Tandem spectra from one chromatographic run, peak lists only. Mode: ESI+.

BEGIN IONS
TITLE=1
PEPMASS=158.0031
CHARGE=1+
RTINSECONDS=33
125.0026 100
106.9923 99
97.0080 54
78.9977 25
158.0028 4
END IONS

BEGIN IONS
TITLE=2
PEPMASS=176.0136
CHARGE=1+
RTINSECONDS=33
125.0028 100
106.9924 73
158.0030 37
97.0081 32
176.0135 13
78.9977 10
148.0186 3
130.0082 2
END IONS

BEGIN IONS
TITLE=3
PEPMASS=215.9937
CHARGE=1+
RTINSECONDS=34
192.9775 100
192.9928 22
210.9882 11
174.9818 7
164.9976 6
146.9869 4
164.9826 3
144.0237 3
121.0080 3
97.0082 2
139.0182 2
END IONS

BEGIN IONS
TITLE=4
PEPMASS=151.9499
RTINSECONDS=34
107.9603 100
129.0205 70
101.0256 31
106.0044 19
128.0195 13
100.0248 9
111.0099 8
105.0038 7
87.9940 7
147.0311 6
83.0150 5
119.0361 5
84.9446 3
106.9924 3
86.9932 3
100.9395 3
151.9500 3
125.0027 3
124.0152 2
END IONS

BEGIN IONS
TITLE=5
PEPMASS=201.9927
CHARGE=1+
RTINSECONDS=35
130.0081 100
97.0081 85
148.0185 75
120.0238 32
78.9977 24
102.0134 5
150.9818 4
178.9768 3
168.9925 2
END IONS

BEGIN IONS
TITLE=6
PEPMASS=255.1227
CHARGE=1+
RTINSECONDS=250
237.1120 100
191.1067 91
219.1017 83
177.0910 65
255.1211 58
209.1172 58
99.0445 54
195.1016 54
149.0962 48
109.0652 38
95.0496 35
173.0962 34
135.0805 33
113.0600 28
107.0859 27
163.1118 26
97.0653 26
123.0807 25
137.0597 25
111.0444 25
131.0857 24
93.0704 24
END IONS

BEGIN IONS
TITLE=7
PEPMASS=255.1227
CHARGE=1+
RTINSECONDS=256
237.1122 100
191.1067 99
219.1017 88
177.0911 64
195.1016 59
209.1173 59
255.1214 57
149.0962 52
99.0445 51
135.0805 38
109.0652 37
173.0962 37
95.0496 32
113.0601 31
107.0859 30
163.1117 29
111.0444 29
97.0653 28
123.0807 28
131.0857 25
93.0704 24
137.0596 24
END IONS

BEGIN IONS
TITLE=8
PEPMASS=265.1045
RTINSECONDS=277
265.1061 100
131.0704 13
247.1340 10
153.0547 8
95.0496 8
99.0445 8
167.0704 7
205.0849 7
137.0599 7
207.1005 7
151.0753 6
121.0650 6
247.0971 6
101.0602 6
109.0653 6
112.0524 6
219.1018 6
205.1223 6
139.0753 6
149.0596 5
219.1373 5
111.0444 5
END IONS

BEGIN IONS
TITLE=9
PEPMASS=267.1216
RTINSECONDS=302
267.1209 100
249.1118 29
249.1487 28
207.1008 24
99.0445 20
221.1173 20
231.1379 19
109.0651 17
203.1067 15
161.0961 15
123.0806 14
189.0910 13
95.0497 13
113.0601 12
119.0858 12
149.0961 12
133.1012 12
151.0754 11
107.0859 11
231.1024 11
175.1118 11
135.0806 11
END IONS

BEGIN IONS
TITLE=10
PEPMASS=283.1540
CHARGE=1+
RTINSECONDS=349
265.1437 100
140.0707 96
247.1333 89
123.0807 88
219.1379 70
283.1523 60
99.0446 60
205.1225 55
119.0495 53
107.0859 51
109.0652 48
95.0861 48
113.0601 44
93.0705 41
81.0705 41
223.1327 40
95.0497 40
121.1015 38
135.0805 37
151.0753 36
149.0962 36
119.0859 35
END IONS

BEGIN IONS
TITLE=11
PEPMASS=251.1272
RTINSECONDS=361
251.1263 100
233.1175 22
233.1541 19
191.1068 16
95.0860 15
81.0705 14
205.1225 13
123.0807 13
109.0652 13
109.1015 13
99.0445 12
163.1118 12
107.0859 12
149.0962 11
145.1013 11
135.0805 10
133.1013 10
121.1015 10
95.0497 10
93.0704 9
119.0859 9
173.1326 9
END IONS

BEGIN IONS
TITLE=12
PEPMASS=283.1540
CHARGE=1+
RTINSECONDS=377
265.1436 100
247.1333 81
283.1528 77
219.1380 67
99.0445 61
123.0806 59
95.0861 58
107.0859 58
109.0652 56
97.0652 54
247.1696 53
265.1801 51
93.0704 50
119.0494 50
205.1224 49
121.1013 49
81.0705 49
109.1016 48
133.1012 44
135.0806 42
237.1487 42
145.1012 41
END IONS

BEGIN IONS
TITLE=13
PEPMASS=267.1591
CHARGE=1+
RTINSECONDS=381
249.1488 100
267.1580 75
231.1380 49
99.0445 38
203.1432 36
123.0807 32
189.1274 31
221.1532 29
207.1381 28
109.0651 27
207.1016 26
137.0961 26
95.0860 25
151.0754 25
135.0806 25
161.0961 24
107.0859 24
179.1067 24
149.0961 24
133.1013 24
119.0858 23
93.0704 22
END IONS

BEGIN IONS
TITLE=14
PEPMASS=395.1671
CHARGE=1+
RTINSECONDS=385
395.1666 100
99.0445 38
109.0652 32
95.0496 30
113.0600 29
123.0807 29
97.0653 28
111.0444 24
127.0756 23
95.0860 22
83.0498 21
93.0704 21
139.0754 20
81.0705 20
125.0599 20
137.0596 19
151.0750 18
85.0653 18
111.0807 17
135.0805 17
169.0861 17
153.0908 16
END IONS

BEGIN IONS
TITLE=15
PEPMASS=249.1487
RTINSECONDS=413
249.1474 100
143.1067 56
231.1379 32
149.0598 24
189.1273 19
231.1021 19
107.0859 16
203.1432 16
203.1067 15
189.0912 14
119.0858 14
161.0962 13
95.0497 13
109.0651 12
121.1014 12
147.0804 12
145.1012 12
93.0705 11
207.1380 11
121.0651 10
191.1067 10
213.1274 10
END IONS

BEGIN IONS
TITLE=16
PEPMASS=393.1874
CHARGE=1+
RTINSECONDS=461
393.1884 100
99.0446 38
95.0497 31
113.0601 30
109.0653 29
97.0653 29
123.0807 27
95.0861 26
81.0706 25
93.0704 24
139.0754 24
153.0912 23
127.0754 22
111.0810 21
107.0859 20
137.0964 20
111.0445 19
109.1017 18
83.0498 18
85.0654 18
125.0599 17
151.0755 17
END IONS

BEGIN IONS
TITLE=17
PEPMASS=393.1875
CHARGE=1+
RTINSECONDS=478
393.1874 100
99.0446 52
109.0653 45
113.0600 43
97.0654 42
95.0861 42
123.0808 38
85.0654 36
107.0859 35
95.0497 34
111.0809 34
139.0754 32
81.0705 32
127.0756 31
93.0704 31
125.0599 31
153.0912 30
109.1017 26
137.0961 26
83.0498 25
119.0858 24
151.0755 23
END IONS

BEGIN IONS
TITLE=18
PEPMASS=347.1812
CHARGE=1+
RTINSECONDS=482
347.1834 100
109.0653 28
249.1483 27
95.0497 27
111.0808 26
99.0445 25
153.0909 24
123.0807 23
109.1016 22
133.1014 22
107.0860 21
95.0861 21
93.0703 21
81.0705 21
119.0858 18
267.1592 18
135.0806 18
231.1384 18
113.0600 17
121.1014 17
167.1067 16
151.0755 16
END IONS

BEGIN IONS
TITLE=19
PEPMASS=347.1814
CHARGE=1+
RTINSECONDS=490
347.1836 100
111.0808 44
249.1484 35
95.0861 35
109.0652 31
99.0446 31
267.1592 29
123.0807 28
95.0497 26
107.0860 26
153.0910 26
137.0962 24
165.0913 23
81.0705 23
149.0962 23
133.1014 23
135.0806 22
109.1017 22
205.1223 21
97.0654 20
231.1384 20
93.0705 20
END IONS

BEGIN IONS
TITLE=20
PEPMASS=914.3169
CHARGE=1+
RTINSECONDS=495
393.0863 100
449.1489 48
337.0236 43
83.0498 4
END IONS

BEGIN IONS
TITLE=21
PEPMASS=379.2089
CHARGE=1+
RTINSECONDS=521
379.2091 100
95.0861 22
99.0446 22
109.0652 20
97.0653 19
113.0601 18
123.0808 17
81.0706 16
95.0498 15
93.0704 14
109.1016 14
107.0860 14
85.0655 13
121.1017 13
125.0963 13
83.0497 12
111.0807 12
127.0757 11
99.0812 11
125.0601 11
141.0913 11
139.0757 11
END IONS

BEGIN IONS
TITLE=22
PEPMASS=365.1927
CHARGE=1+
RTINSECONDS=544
365.1928 100
95.0861 51
109.1015 48
99.0445 47
81.0705 42
93.0704 41
113.0600 39
95.0497 39
123.0807 38
107.0860 38
97.0653 38
109.0651 37
85.0654 35
83.0498 32
111.0806 31
101.0602 31
119.0858 30
121.1015 30
125.0964 27
127.0756 26
153.0911 26
133.1012 25
END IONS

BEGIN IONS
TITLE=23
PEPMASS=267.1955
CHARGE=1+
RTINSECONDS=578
249.1849 100
95.0861 78
221.1900 61
109.1016 60
267.1983 59
81.0705 54
121.1015 47
107.0859 44
93.0704 41
133.1014 38
147.1169 36
135.1169 35
123.0807 34
119.0858 33
119.0495 32
123.1171 31
109.0652 29
137.0963 29
151.1118 28
97.0652 27
105.0704 26
203.1796 26
END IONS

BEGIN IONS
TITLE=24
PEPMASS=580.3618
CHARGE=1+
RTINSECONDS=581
279.0995 100
201.0678 91
119.0859 79
81.0706 77
109.1015 76
95.0860 70
189.0912 69
147.0807 65
93.0705 65
207.1016 64
133.1013 61
243.1217 59
161.0962 57
107.0860 55
189.1640 54
145.1013 53
207.1749 49
225.1119 49
243.0791 48
165.0910 48
395.2578 48
121.1015 47
END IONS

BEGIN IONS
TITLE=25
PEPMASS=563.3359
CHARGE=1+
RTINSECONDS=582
119.0859 100
109.1016 93
95.0861 92
81.0705 74
107.0860 72
201.0677 72
93.0704 67
133.1015 66
105.0703 63
123.0808 60
165.0910 59
189.0909 58
161.0962 57
143.0858 57
147.0803 53
131.0857 53
121.1015 52
97.0653 52
207.1015 47
135.1170 46
189.1641 46
137.0961 44
END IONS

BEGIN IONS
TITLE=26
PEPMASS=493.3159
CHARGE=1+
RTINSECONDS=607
95.0860 100
81.0705 89
121.1015 76
107.0860 75
109.1017 75
93.0703 68
119.0858 60
123.0806 58
105.0703 58
95.0497 56
109.0652 54
135.1169 53
133.1013 49
135.0806 47
97.0653 47
165.0911 47
145.1014 45
137.0961 44
357.1466 43
83.0498 41
113.0603 40
79.0550 40
END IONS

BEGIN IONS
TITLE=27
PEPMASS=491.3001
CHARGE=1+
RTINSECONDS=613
95.0861 100
491.2973 87
81.0706 74
121.0652 69
105.0702 64
107.0859 62
109.1014 61
121.1014 60
93.0705 60
413.2327 59
231.1381 59
123.0806 54
95.0496 53
147.1171 51
109.0651 51
185.1324 51
203.1432 50
123.1171 49
395.2227 49
97.0652 45
213.1277 44
91.0547 43
END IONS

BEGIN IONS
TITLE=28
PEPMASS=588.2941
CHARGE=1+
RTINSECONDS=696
291.1413 100
387.0849 94
235.0787 68
365.2142 25
331.0227 21
429.1311 12
309.1519 10
179.0162 9
461.1586 5
263.1466 4
95.0859 4
333.2423 3
359.0906 3
81.0706 3
109.1017 2
274.9604 2
197.0278 2
201.1623 2
253.0902 2
99.0445 2
257.1546 2
END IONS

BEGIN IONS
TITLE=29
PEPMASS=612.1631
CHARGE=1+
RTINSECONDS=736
299.0616 100
355.0699 51
223.0637 38
225.0429 34
285.0096 16
281.0506 15
91.0580 12
297.0825 12
227.0218 7
283.0302 7
373.0816 5
105.0703 4
268.9785 3
371.1016 3
311.7513 2
END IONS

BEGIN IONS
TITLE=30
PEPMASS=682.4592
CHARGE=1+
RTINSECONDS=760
647.4225 100
591.3601 87
535.2977 51
479.2346 49
423.1721 29
497.2457 19
367.1100 14
553.3100 12
609.3729 11
439.2032 9
383.1408 9
327.0778 8
665.4324 6
495.2678 4
441.1838 3
311.7385 2
END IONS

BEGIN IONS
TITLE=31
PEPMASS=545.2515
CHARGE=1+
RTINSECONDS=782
291.1414 100
235.0788 88
387.0849 57
365.2150 24
331.0224 17
179.0162 17
309.1515 15
263.1456 5
274.9603 4
303.0287 4
197.0269 3
253.0895 3
151.0215 3
359.0907 3
262.1390 2
207.0842 2
202.0992 2
201.0911 2
END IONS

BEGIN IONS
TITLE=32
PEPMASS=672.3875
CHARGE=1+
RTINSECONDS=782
291.1413 100
235.0788 80
387.0848 76
365.2146 44
331.0222 21
309.1522 17
179.0162 11
461.1563 9
263.1468 4
253.0896 4
197.0268 3
274.9605 3
333.2427 2
207.0841 2
165.0547 2
END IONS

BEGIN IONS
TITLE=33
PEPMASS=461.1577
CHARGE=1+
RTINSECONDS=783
291.1412 100
235.0787 96
387.0846 33
179.0162 22
331.0225 18
309.1518 12
365.2147 9
263.1462 9
274.9618 5
262.1394 5
207.0839 4
151.0218 3
276.1185 3
259.1693 3
311.7657 3
303.0271 3
258.1624 2
201.0906 2
359.0906 2
END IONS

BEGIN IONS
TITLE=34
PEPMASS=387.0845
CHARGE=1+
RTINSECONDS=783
219.0984 100
90.9771 50
235.0789 39
182.8949 37
387.0883 34
291.1412 33
137.0204 22
250.8824 11
294.0716 11
331.0219 9
310.0477 9
311.8048 7
262.0814 7
105.0706 6
287.9324 6
END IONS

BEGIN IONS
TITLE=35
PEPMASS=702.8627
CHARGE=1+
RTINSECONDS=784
226.9514 100
158.9641 44
90.9771 34
362.9262 20
430.9136 6
294.9389 5
END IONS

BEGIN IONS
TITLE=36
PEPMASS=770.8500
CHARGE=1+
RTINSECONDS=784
226.9515 100
158.9642 36
90.9772 26
362.9265 24
430.9142 11
294.9393 4
END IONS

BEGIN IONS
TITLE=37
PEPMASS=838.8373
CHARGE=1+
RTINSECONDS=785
226.9516 100
158.9641 33
362.9263 32
430.9138 27
90.9772 24
294.9392 6
91.9527 4
498.9023 3
91.9476 2
262.9241 2
END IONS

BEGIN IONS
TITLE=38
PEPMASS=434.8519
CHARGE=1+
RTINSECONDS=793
90.9772 100
220.9345 96
288.9221 34
311.7410 4
311.6977 2
END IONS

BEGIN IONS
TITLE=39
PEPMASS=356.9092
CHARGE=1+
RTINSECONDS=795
90.9772 100
220.9346 83
288.9220 31
311.7151 3
310.9011 3
80.9485 2
END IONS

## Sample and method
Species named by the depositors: Lingulodinium
Instrument: Q Exactive
Preparation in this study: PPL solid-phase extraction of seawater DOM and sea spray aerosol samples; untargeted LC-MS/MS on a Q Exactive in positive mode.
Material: sea spray aerosol (PPL extracted)
Method: positive mode
Setting: coastal pier, red tide bloom
Data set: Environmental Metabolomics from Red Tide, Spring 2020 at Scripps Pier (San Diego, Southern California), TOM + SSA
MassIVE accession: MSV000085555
